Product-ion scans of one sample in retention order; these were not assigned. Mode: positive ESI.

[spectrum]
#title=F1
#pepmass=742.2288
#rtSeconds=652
496.3386 (100) / 409.2736 (92) / 525.3594 (82) / 467.8167 (79) / 467.3153 (70) / 679.4666 (69) /
117.0929 (63) / 505.3442 (60) / 389.2567 (59) / 409.7738 (58) / 438.2946 (58) / 447.2998 (57) /
737.5176 (56) / 380.2575 (53) / 87.0458 (52) / 621.4278 (47) / 563.3920 (46) / 216.9279 (43)

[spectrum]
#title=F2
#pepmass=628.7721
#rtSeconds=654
628.7713 (100) / 226.9552 (16) / 158.9679 (13) / 447.3006 (10) / 218.9233 (8) / 409.2724 (8) /
389.2558 (7) / 438.2918 (6) / 157.1106 (6) / 90.9781 (5) / 117.0941 (5) / 625.4199 (4) /
621.4269 (4) / 505.3489 (4) / 186.1273 (4)

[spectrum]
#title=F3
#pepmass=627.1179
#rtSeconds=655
216.9276 (100) / 226.9560 (98) / 158.9678 (82) / 621.4263 (60) / 563.3805 (58) / 624.0427 (56) /
90.9786 (53) / 389.2530 (51) / 505.3410 (50) / 438.2931 (47) / 313.2033 (42) / 186.1311 (37) /
380.2541 (36) / 467.3098 (36) / 447.2978 (34) / 117.0923 (33) / 218.9230 (33) / 233.1793 (33)

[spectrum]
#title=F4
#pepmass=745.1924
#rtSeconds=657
745.1905 (100) / 447.2968 (11) / 467.3146 (11) / 737.5129 (10) / 438.2954 (9) / 87.0470 (8) /
496.3374 (8) / 409.2726 (7) / 563.3842 (7) / 505.3431 (7) / 380.2494 (7) / 389.2572 (7) /
438.7977 (7) / 409.7776 (6) / 380.7512 (6) / 496.8326 (6) / 621.4296 (6) / 467.8196 (6)

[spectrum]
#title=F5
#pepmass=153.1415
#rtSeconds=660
153.1418 (100) / 96.0833 (11) / 125.1102 (7) / 111.0930 (4) / 98.0855 (3)

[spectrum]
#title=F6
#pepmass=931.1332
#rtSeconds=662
931.1360 (100) / 87.0460 (19) / 309.2820 (18) / 203.1330 (8) / 928.6426 (8) / 283.2660 (6) /
226.9539 (5) / 200.1263 (5) / 929.3227 (5) / 929.1614 (4) / 261.1698 (4) / 928.1450 (4) /
310.2870 (4) / 117.0940 (3) / 284.2696 (3) / 505.3441 (3) / 928.9775 (3) / 229.1448 (3)

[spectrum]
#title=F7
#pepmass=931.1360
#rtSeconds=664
931.1346 (100) / 87.0463 (23) / 309.2833 (21) / 283.2665 (12) / 226.9552 (10) / 929.1610 (7) /
203.1308 (7) / 928.1585 (6) / 928.9857 (6) / 929.3163 (5) / 310.2864 (5) / 261.1758 (5) /
200.1245 (4) / 927.6508 (4) / 145.0884 (4) / 928.6686 (4) / 319.2138 (4) / 117.0938 (3)

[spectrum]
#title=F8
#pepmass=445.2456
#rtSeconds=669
445.2446 (100) / 399.2419 (27) / 443.3383 (25) / 90.9791 (19) / 443.3043 (11) / 158.9661 (11) /
107.9700 (9) / 226.9514 (8) / 400.2439 (8) / 199.0775 (7) / 184.8945 (7) / 175.0400 (6)

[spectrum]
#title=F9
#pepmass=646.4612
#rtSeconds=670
158.9685 (100) / 505.3385 (77) / 447.2957 (72) / 563.3855 (58) / 389.2586 (53) / 117.0914 (52) /
467.3130 (46) / 216.9283 (46) / 621.4236 (43) / 87.0432 (43) / 186.1275 (38) / 554.8812 (37) /
226.9568 (36) / 233.1776 (36) / 467.8154 (35) / 371.2439 (33) / 142.9422 (32) / 496.3235 (32)

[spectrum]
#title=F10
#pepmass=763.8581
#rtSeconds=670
763.8529 (100) / 226.9556 (29) / 87.0462 (25) / 216.9251 (14) / 203.1306 (10) / 229.1449 (10) /
218.9222 (8) / 417.2475 (8) / 563.3881 (7) / 744.8493 (7) / 200.1254 (7) / 261.1732 (7) /
157.1270 (6) / 352.8997 (6) / 145.0891 (5) / 525.3656 (5) / 748.8467 (5) / 748.5291 (5)

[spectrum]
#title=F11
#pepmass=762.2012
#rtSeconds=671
226.9559 (100) / 87.0451 (65) / 158.9677 (36) / 203.1338 (35) / 216.9247 (34) / 420.8915 (32) /
200.1241 (24) / 117.0937 (24) / 748.5185 (23) / 157.1261 (19) / 533.3383 (17) / 319.2213 (17) /
418.2618 (16) / 748.1832 (16) / 186.1284 (16) / 352.9071 (16) / 417.2496 (16) / 496.3337 (15)

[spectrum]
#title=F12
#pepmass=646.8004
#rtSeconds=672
621.4273 (100) / 563.3832 (97) / 447.2980 (91) / 389.2541 (86) / 409.2710 (73) / 216.9261 (72) /
467.3232 (68) / 313.2002 (63) / 158.9676 (63) / 117.0946 (59) / 467.8173 (48) / 505.3359 (45) /
226.9564 (43) / 175.1394 (40) / 273.1961 (37) / 497.3383 (37) / 380.2528 (36) / 351.2304 (36)

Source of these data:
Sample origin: Mus musculus
Acquired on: maXis
Preparation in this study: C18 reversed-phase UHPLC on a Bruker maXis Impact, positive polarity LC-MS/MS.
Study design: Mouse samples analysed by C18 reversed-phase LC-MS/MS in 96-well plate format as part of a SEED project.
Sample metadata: method: C18 reversed-phase UHPLC, positive mode, maXis Impact
Dataset: SEED - select analysis files
Keywords: SEED
